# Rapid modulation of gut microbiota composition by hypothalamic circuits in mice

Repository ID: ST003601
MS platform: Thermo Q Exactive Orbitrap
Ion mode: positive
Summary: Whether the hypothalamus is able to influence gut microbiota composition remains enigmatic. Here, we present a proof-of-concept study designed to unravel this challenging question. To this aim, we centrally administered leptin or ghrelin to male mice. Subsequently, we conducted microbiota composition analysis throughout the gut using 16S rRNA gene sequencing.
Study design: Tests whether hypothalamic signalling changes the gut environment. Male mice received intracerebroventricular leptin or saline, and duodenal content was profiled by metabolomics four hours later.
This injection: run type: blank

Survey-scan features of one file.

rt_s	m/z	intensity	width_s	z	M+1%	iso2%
1018	215.0647	5.3e4	13	-	-	-
1018	152.0221	3.9e4	48	-	-	-
1018	68.0451	1.9e4	16	-	-	-
1021	181.1426	9.5e4	29	-	-	-
1021	262.0864	9.4e4	26	-	-	-
1021	267.0046	5.3e4	22	-	-	-
1021	275.0759	1.9e4	19	-	-	-
1024	284.0682	1.1e5	26	-	-	-
1024	347.0637	2.9e4	19	-	-	-
1024	83.0474	2.1e4	35	-	-	-
1024	91.0290	1.8e4	90	-	-	-
1024	124.0889	1.7e4	38	-	-	-
1028	83.0805	1.4e5	26	-	-	-
1028	83.0396	1.4e5	58	-	-	-
1028	251.1851	2.0e4	26	-	-	-
1031	120.0948	3.3e5	38	-	-	-
1031	165.1121	2.3e4	116	-	-	-
1031	139.0947	2.0e4	48	-	-	-
1031	392.3152	2.0e4	22	-	-	-
1031	83.0722	1.5e4	26	-	-	-
1034	156.1131	2.4e4	39	-	-	-
1037	135.0877	3.2e5	96	-	-	-
1037	123.9714	2.8e4	176	-	-	-
1037	146.0600	2.1e4	45	-	-	-
1037	635.5426	2.0e4	42	-	-	-
1037	110.1339	2.0e4	22	-	-	-
1037	182.1541	2.0e4	19	-	-	-
1044	145.1084	1.6e4	42	-	-	-
1047	115.0696	4.9e5	19	-	-	-
1047	82.0527	5.0e4	61	-	-	-
1047	132.0032	3.8e4	131	-	-	-
1047	123.0996	3.3e4	77	-	-	-
1047	158.9219	1.6e4	26	-	-	-
1050	192.9444	3.6e5	189	-	-	-
1050	120.0948	3.0e5	64	-	-	-
1050	66.0340	2.1e5	106	-	-	-
1050	165.9254	1.5e5	189	-	-	-
1050	208.9183	1.1e5	192	-	-	-
1050	175.9542	1.0e5	176	-	-	-
1050	277.9217	9.9e4	189	-	-	-
1050	158.9640	9.0e4	192	-	-	-
1050	114.0622	8.6e4	138	-	-	-
1050	133.0971	8.6e4	26	-	-	-
1050	96.9218	3.3e4	189	-	-	-
1050	188.1281	3.0e4	39	-	-	-
1050	105.9535	2.7e4	247	-	-	-
1050	252.8997	2.6e4	164	-	-	-
1050	171.1127	2.3e4	39	-	-	-
1050	223.8838	2.3e4	74	-	-	-
1050	85.0760	2.1e4	51	-	-	-
1050	348.0697	1.8e4	26	-	-	-
1050	225.1232	1.7e4	29	-	-	-
1053	183.9651	3.8e4	64	-	-	-
1053	81.0257	3.3e4	42	-	-	-
1053	257.9334	2.1e4	23	-	-	-
1053	91.0883	1.7e4	51	-	-	-
1057	140.1341	3.2e4	64	-	-	-
1057	180.0218	2.2e4	26	-	-	-
1057	65.0262	2.1e4	71	-	-	-
1060	95.0572	4.1e4	42	-	-	-
1060	137.1074	2.2e4	87	-	-	-
1060	400.3205	1.8e4	29	-	-	-
1060	251.1850	1.7e4	22	-	-	-
1063	206.1539	1.8e4	45	-	-	-
1063	106.9506	1.5e4	35	-	-	-
1066	80.9480	1.4e5	199	-	-	-
1066	135.0028	7.0e4	192	-	-	-
1066	227.9159	3.1e4	112	-	-	-
1066	132.9872	2.0e4	26	-	-	-
1066	118.1225	2.0e4	42	-	-	-
1066	124.0889	1.5e4	19	-	-	-
1069	90.9766	1.5e5	202	-	-	-
1069	89.1154	1.7e4	38	-	-	-
1073	123.0553	5.0e5	119	-	-	-
1073	209.9459	1.4e5	205	-	-	-
1073	142.9386	5.5e4	176	-	-	-
1073	206.0552	3.6e4	164	-	-	-
1073	164.9204	3.3e4	141	-	-	-
1073	284.1712	3.0e4	71	-	-	-
1073	109.0716	2.4e4	119	-	-	-
1073	125.9388	2.3e4	119	-	-	-
1073	134.0712	2.3e4	170	-	-	-
1073	152.0360	1.8e4	39	-	-	-
1073	115.1229	1.6e4	35	-	-	-
1073	164.9673	1.5e4	26	-	-	-
1076	60.0447	1.7e5	286	-	-	-
1076	250.9028	6.4e4	170	-	-	-
1076	199.9172	3.2e4	173	-	-	-
1076	208.1331	2.8e4	125	-	-	-
1076	174.1237	2.6e4	186	-	-	-
1076	136.1120	2.1e4	29	-	-	-
1076	424.3051	2.0e4	64	-	-	-
1076	441.3398	2.0e4	35	-	-	-
1076	172.1080	1.8e4	16	-	-	-
1079	233.9126	1.9e4	38	-	-	-
1082	196.0038	2.1e4	45	-	-	-
1085	134.9664	2.2e4	90	-	-	-
1089	74.0601	5.2e5	77	-	-	-
1089	174.9533	3.0e4	183	-	-	-
1089	182.1387	1.9e4	42	-	-	-
1089	159.1240	1.8e4	71	-	-	-
1092	147.1152	1.2e5	13	-	-	-
1092	169.0607	7.7e4	607	-	-	-
1092	129.0915	7.4e4	13	-	-	-
1092	165.1022	7.4e4	26	-	-	-
1092	179.1178	4.7e4	35	-	-	-
1092	226.9513	3.3e4	138	-	-	-
1092	114.0723	3.2e4	38	-	-	-
1092	139.0947	3.1e4	74	-	-	-
1092	95.0572	3.0e4	93	-	-	-
1092	335.8799	2.6e4	99	-	-	-
1092	183.1128	2.6e4	80	-	-	-
1092	112.0393	2.1e4	86	-	-	-
1092	124.0393	2.1e4	51	-	-	-
1092	139.1231	2.0e4	93	-	-	-
1092	186.1487	1.9e4	45	-	-	-
1092	230.1861	1.7e4	19	-	-	-
1095	76.0394	4.7e5	22	-	-	-
1095	137.1034	1.9e5	45	-	-	-
1095	114.0686	1.9e5	22	-	-	-
1095	83.0402	1.5e5	67	-	-	-
1095	172.9563	7.6e4	202	-	-	-
1095	114.0712	6.0e4	16	-	-	-
1095	250.9723	3.2e4	109	-	-	-
1095	223.9615	3.1e4	189	-	-	-
1095	217.1545	2.7e4	51	-	-	-
1095	113.1073	2.3e4	209	-	-	-
1098	232.9119	3.4e4	45	-	-	-
1098	257.9336	2.7e4	45	-	-	-
1098	152.1181	2.2e4	183	-	-	-
1098	190.1073	1.9e4	32	-	-	-
1098	182.1539	1.9e4	61	-	-	-
1098	222.1123	1.7e4	22	-	-	-
1101	267.9624	3.8e4	119	-	-	-
1101	243.9414	3.3e4	186	-	-	-
1101	164.9300	2.2e4	119	-	-	-
1101	224.1279	1.9e4	38	-	-	-
1105	202.1437	2.0e4	42	-	-	-
1105	150.1125	1.9e4	38	-	-	-
1105	106.9506	1.5e4	45	-	-	-
1111	83.0807	1.3e5	83	-	-	-
1111	227.9254	3.8e4	186	-	-	-
1111	195.0054	3.1e4	199	-	-	-
1111	83.0703	2.5e4	29	-	-	-
1111	214.1185	2.4e4	58	-	-	-
1111	251.1850	2.2e4	45	-	-	-
1111	222.9542	2.2e4	109	-	-	-
1111	314.2684	1.8e4	35	-	-	-
1114	121.9744	6.7e4	192	-	-	-
1114	81.0649	3.1e4	38	-	-	-
1114	183.9746	2.5e4	16	-	-	-
1117	236.9067	2.6e4	141	-	-	-
1117	227.1388	2.3e4	80	-	-	-
1117	441.3395	2.0e4	45	-	-	-
1117	301.8844	1.8e4	26	-	-	-
1121	141.1134	5.2e5	26	-	-	-
1121	94.0621	3.5e5	13	-	-	-
1121	162.0760	1.6e5	13	-	-	-
1121	180.0868	8.9e4	13	-	-	-
1121	138.1157	6.7e4	13	-	-	-
1121	92.1102	3.8e4	83	-	-	-
1124	177.1022	8.2e4	45	-	-	-
1124	164.0918	3.2e4	25	-	-	-
1124	186.0760	2.6e4	29	-	-	-
1124	373.3135	2.5e4	61	-	-	-
1124	146.0600	2.5e4	48	-	-	-
1124	174.1488	2.2e4	67	-	-	-
1124	210.9637	2.0e4	61	-	-	-
1124	168.0161	1.8e4	35	-	-	-
1130	195.9934	2.9e4	225	-	-	-
1130	124.1121	2.4e4	16	-	-	-
1130	172.1080	2.3e4	77	-	-	-
1130	388.3414	2.3e4	35	-	-	-
1130	260.9315	2.1e4	22	-	-	-
1133	74.0601	4.9e5	19	-	-	-
1133	157.1700	2.6e4	16	-	-	-
1133	232.9116	1.9e4	22	-	-	-
1137	192.1018	3.9e4	38	-	-	-
1137	149.0743	3.4e4	99	-	-	-
1137	138.0549	3.1e4	883	-	-	-
1137	231.1701	2.9e4	54	-	-	-
1137	110.0270	2.8e4	54	-	-	-
1137	215.9797	2.7e4	199	-	-	-
1137	240.0965	2.2e4	22	-	-	-
1137	83.0713	2.1e4	35	-	-	-
1137	230.1862	2.1e4	26	-	-	-
1137	180.1382	1.7e4	32	-	-	-
1137	136.1120	1.6e4	29	-	-	-
1143	75.0634	1.9e4	99	-	-	-
1146	198.0041	2.9e4	209	-	-	-
1146	125.9860	2.4e4	99	-	-	-
1146	223.8840	2.1e4	29	-	-	-
1149	123.0553	5.1e5	22	-	-	-
1149	225.2073	2.3e4	58	-	-	-
1149	163.1328	1.9e4	64	-	-	-
1149	392.3152	1.7e4	13	-	-	-
1153	120.0948	2.5e5	129	-	-	-
1153	142.9481	7.9e4	189	-	-	-
1153	138.1049	4.2e4	35	-	-	-
1153	148.9353	3.1e4	189	-	-	-
1156	203.9711	2.2e4	83	-	-	-
1159	190.9793	4.4e4	19	-	-	-
1159	192.9761	2.7e4	13	-	-	-
1159	202.1550	2.3e4	32	-	-	-
1159	216.1593	1.9e4	22	-	-	-
1159	124.0393	1.8e4	45	-	-	-
1165	143.1543	3.3e4	19	-	-	-
1165	164.0919	2.2e4	19	-	-	-
1165	244.1905	2.1e4	35	-	-	-
1169	96.0574	3.6e4	173	-	-	-
1172	90.0944	6.6e4	80	-	-	-
1172	170.1175	3.3e4	459	-	-	-
1172	182.1539	2.9e4	129	-	-	-
1172	266.8766	2.9e4	164	-	-	-
1172	126.1025	2.7e4	154	-	-	-
1172	295.2263	2.7e4	144	-	-	-
1172	222.1123	2.5e4	67	-	-	-
1172	211.1076	2.2e4	48	-	-	-
1172	85.0760	2.1e4	26	-	-	-
1172	157.1335	1.9e4	32	-	-	-
1175	83.0806	1.3e5	58	-	-	-
1175	348.3104	4.2e4	189	-	-	-
1175	114.0720	4.1e4	54	-	-	-
1175	181.8993	3.7e4	135	-	-	-
1175	154.0722	3.6e4	148	-	-	-
1175	191.9281	3.2e4	183	-	-	-
1175	218.9809	3.0e4	147	-	-	-
1175	183.1128	2.7e4	64	-	-	-
1175	126.1277	2.6e4	446	-	-	-
1175	171.1127	2.6e4	32	-	-	-
1175	170.0811	2.4e4	228	-	-	-
1175	136.1121	2.4e4	35	-	-	-
1175	137.1074	2.2e4	61	-	-	-
1175	150.1124	2.2e4	29	-	-	-
1175	168.1131	2.0e4	42	-	-	-
1175	168.1382	1.9e4	39	-	-	-
1178	81.0422	8.2e4	32	-	-	-
1178	238.0991	5.8e4	196	-	-	-
1178	228.1341	3.0e4	543	-	-	-
1178	139.9146	2.7e4	189	-	-	-
1178	134.9664	2.2e4	58	-	-	-
1178	109.0761	2.2e4	167	-	-	-
1178	182.1386	2.1e4	170	-	-	-
1178	260.9316	2.1e4	48	-	-	-
1182	91.0583	5.2e5	13	-	-	-
1182	86.0963	4.9e5	13	-	-	-
1182	62.0603	3.6e5	196	-	-	-
1182	137.1034	2.6e5	48	-	-	-
1182	162.0760	2.6e5	13	-	-	-
1182	70.0652	2.4e5	13	-	-	-
1182	79.0431	2.3e5	13	-	-	-
1182	146.0811	2.2e5	42	-	-	-
1182	133.0316	2.1e5	13	-	-	-
1182	138.1157	2.1e5	13	-	-	-
1182	106.0499	2.0e5	45	-	-	-
1182	147.0763	2.0e5	135	-	-	-
1182	180.0868	1.7e5	13	-	-	-
1182	182.0812	1.6e5	93	-	-	-
1182	129.1046	1.6e5	13	-	-	-
1182	91.0520	1.5e5	22	-	-	-
1182	189.1233	1.4e5	42	-	-	-
1182	152.0540	1.4e5	19	-	-	-
1182	131.0814	1.3e5	19	-	-	-
1182	121.0810	1.3e5	16	-	-	-
1182	227.1250	1.3e5	19	-	-	-
1182	203.1389	1.3e5	19	-	-	-
1182	187.1077	1.2e5	42	-	-	-
1182	161.0920	1.2e5	38	-	-	-
1182	96.0444	1.2e5	540	-	-	-
1182	215.1389	1.1e5	19	-	-	-
1182	110.0600	9.0e4	314	-	-	-
1182	229.1545	8.1e4	26	-	-	-
1182	175.1072	7.3e4	38	-	-	-
1182	201.9757	6.9e4	170	-	-	-
1182	86.0712	6.9e4	260	-	-	-
1182	133.0980	6.1e4	19	-	-	-
1182	167.9224	5.5e4	186	-	-	-
1182	199.1077	5.4e4	48	-	-	-
1182	293.8956	5.2e4	186	-	-	-
1182	217.1545	5.1e4	19	-	-	-
1182	117.0658	4.9e4	61	-	-	-
1182	205.0971	4.9e4	38	-	-	-
1182	240.9435	3.9e4	83	-	-	-
1182	173.0433	3.8e4	48	-	-	-
1182	158.0811	3.8e4	170	-	-	-
1182	227.1388	3.5e4	93	-	-	-
1182	133.0607	3.5e4	51	-	-	-
1182	424.3051	3.4e4	83	-	-	-
1182	362.8989	3.4e4	106	-	-	-
1182	196.0968	3.3e4	151	-	-	-
1182	202.1801	3.3e4	421	-	-	-
1182	224.1280	3.3e4	38	-	-	-
1182	204.0866	3.2e4	154	-	-	-
1182	90.0885	3.0e4	106	-	-	-
1182	188.1281	3.0e4	430	-	-	-
1182	106.0394	3.0e4	247	-	-	-
1182	168.0654	2.7e4	87	-	-	-
1182	174.1124	2.6e4	154	-	-	-
1182	186.0873	2.5e4	167	-	-	-
1182	145.0971	2.5e4	67	-	-	-
1182	134.1175	2.3e4	170	-	-	-
1182	214.1185	2.3e4	29	-	-	-
1182	198.0042	2.3e4	26	-	-	-
1182	240.0962	2.3e4	42	-	-	-
1182	202.1437	2.1e4	38	-	-	-
1182	115.0726	1.9e4	58	-	-	-
1185	148.9934	5.2e5	196	-	-	-
1185	88.1120	2.9e5	800	-	-	-
1185	151.0965	1.6e5	617	-	-	-
1185	168.1230	1.4e5	501	-	-	-
1185	372.3103	1.0e5	241	1	28	-
1185	638.5714	4.9e4	523	1	48	-
1185	124.0889	3.1e4	29	-	-	-
1185	662.5703	2.8e4	308	-	-	-
1185	156.1019	2.8e4	379	-	-	-
1185	636.5534	2.5e4	90	-	-	-
1185	172.0967	2.5e4	138	-	-	-
1185	112.0393	2.4e4	35	-	-	-
1185	232.9118	2.3e4	51	-	-	-
1185	183.0878	1.9e4	61	-	-	-
1188	123.9407	2.8e5	196	-	-	-
1188	241.0016	9.0e4	80	-	-	-
1188	610.5402	7.3e4	302	1	49	-
1188	388.3051	4.3e4	148	-	-	-
1188	105.0699	4.1e4	411	-	-	-
1188	243.0020	3.3e4	115	-	-	-
1188	144.1383	2.5e4	434	-	-	-
1188	227.9160	2.3e4	58	-	-	-
1188	128.1433	2.3e4	61	-	-	-
1188	222.1341	2.1e4	29	-	-	-
1188	184.1080	1.9e4	35	-	-	-
1191	89.0709	1.1e5	800	-	-	-
1191	230.9148	4.3e4	131	-	-	-
1191	393.2969	2.3e4	22	-	-	-
1194	216.1957	2.7e4	106	-	-	-
1198	74.0713	7.4e4	68	-	-	-
1198	81.0254	3.9e4	180	-	-	-
1198	209.1382	1.8e4	38	-	-	-
1201	132.0768	1.9e5	32	-	-	-
1201	162.1124	1.3e5	13	-	-	-
1201	204.1230	4.2e4	48	-	-	-
1201	114.0732	2.8e4	106	-	-	-
1201	376.3414	2.7e4	106	-	-	-
1201	171.1127	2.2e4	39	-	-	-
1204	65.0262	1.5e4	32	-	-	-
1207	141.1134	4.4e5	19	-	-	-
1207	114.0337	4.3e4	109	-	-	-
1207	134.0712	2.5e4	170	-	-	-
1207	150.1124	2.1e4	22	-	-	-
1207	80.0325	1.8e4	52	-	-	-
1207	140.1340	1.6e4	19	-	-	-
1207	131.1291	1.5e4	22	-	-	-
1210	114.0704	1.2e5	575	-	-	-
1210	212.1028	2.1e4	170	-	-	-
1210	170.1287	1.9e4	19	-	-	-
1214	142.0975	2.8e4	237	-	-	-
1217	208.1331	2.4e4	45	-	-	-
1217	285.9122	2.4e4	87	-	-	-
1220	196.0039	3.6e4	26	-	-	-
1220	225.1231	2.3e4	49	-	-	-
1220	476.3058	2.3e4	52	-	-	-
1220	211.1076	2.1e4	52	-	-	-
1223	186.0072	9.4e4	32	-	-	-
1223	213.0181	5.9e4	36	-	-	-
1223	237.9245	4.1e4	68	-	-	-
1223	200.0229	3.6e4	32	-	-	-
1223	323.9312	2.7e4	23	-	-	-
1223	198.0105	2.5e4	58	-	-	-
1223	339.9034	2.2e4	23	-	-	-
1223	227.0449	2.0e4	29	-	-	-
1226	210.9637	1.1e5	52	-	-	-
1226	79.0431	9.1e4	20	-	-	-
1226	255.9438	3.1e4	32	-	-	-
1226	121.0692	3.0e4	119	-	-	-
1226	152.9468	2.1e4	23	-	-	-
1230	125.9859	2.2e5	42	-	-	-
1230	102.0338	1.4e5	48	-	-	-
1230	122.5470	9.6e4	42	-	-	-
1230	296.9704	7.6e4	36	-	-	-
1230	212.9794	2.3e4	45	-	-	-
1233	227.0337	1.4e5	52	-	-	-
1233	139.0178	7.7e4	39	-	-	-
1233	171.0056	6.8e4	39	-	-	-
1233	222.0548	6.3e4	26	-	-	-
1233	244.0350	4.3e4	81	-	-	-
1233	129.1385	3.3e4	26	-	-	-
1233	241.0492	2.8e4	36	-	-	-
1233	288.9215	2.7e4	29	-	-	-
1233	84.9593	2.3e4	29	-	-	-
1236	193.9736	2.8e5	52	-	-	-
1236	186.0185	9.4e4	58	-	-	-
1236	207.9892	5.8e4	55	-	-	-
1236	222.9983	5.1e4	36	-	-	-
1236	114.0991	3.6e4	36	-	-	-
1236	110.0570	3.5e4	55	-	-	-
1236	329.9326	2.8e4	52	-	-	-
1236	142.9759	2.7e4	58	-	-	-
1236	168.0097	1.7e4	29	-	-	-
1240	208.0392	4.3e5	52	1	8	-
1240	225.0293	4.2e5	55	1	6	-
